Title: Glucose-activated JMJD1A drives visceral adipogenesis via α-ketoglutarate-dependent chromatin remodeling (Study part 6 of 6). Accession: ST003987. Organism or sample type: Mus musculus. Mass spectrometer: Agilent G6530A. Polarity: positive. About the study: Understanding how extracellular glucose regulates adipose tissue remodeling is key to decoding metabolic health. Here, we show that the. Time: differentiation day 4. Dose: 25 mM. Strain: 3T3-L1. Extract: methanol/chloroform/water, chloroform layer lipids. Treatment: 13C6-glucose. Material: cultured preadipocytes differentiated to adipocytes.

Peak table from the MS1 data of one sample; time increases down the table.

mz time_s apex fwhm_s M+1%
141.958 71 2.9e2 8 -
252.190 72 7.4e2 11 -
100.114 73 4.8e2 5 -
207.159 73 3.4e2 18 -
226.115 74 2.8e2 8 -
225.129 75 4.6e2 7 -
172.146 75 5.9e2 26 -
339.344 75 3.9e2 31 -
225.194 77 5.9e2 42 -
400.289 77 4.1e2 19 -
222.111 77 3.0e2 36 -
129.101 78 4.9e2 17 -
101.109 79 7.1e2 15 -
269.211 79 3.8e2 8 -
119.090 80 7.4e2 53 -
175.120 80 4.4e2 5 -
225.194 81 5.9e2 42 -
420.129 81 5.7e2 20 -
372.152 81 3.0e2 6 -
134.080 82 4.9e2 26 -
269.215 82 3.6e2 32 -
173.061 83 3.6e2 23 -
311.308 83 3.2e2 5 -
101.062 83 3.1e2 5 -
627.166 83 3.0e2 16 -
209.083 83 6.9e2 27 -
107.070 83 6.7e2 5 -
117.096 83 3.0e2 10 -
585.194 84 6.4e2 10 33
225.129 84 4.8e2 5 -
202.062 84 3.8e2 9 -
149.080 84 3.3e2 9 -
127.111 84 2.7e2 7 -
100.112 85 5.9e2 46 -
365.358 85 3.4e2 23 -
194.071 85 3.3e2 13 -
372.156 85 3.0e2 10 -
499.108 85 2.9e2 9 -
202.059 86 6.0e2 6 -
231.066 86 5.6e2 40 -
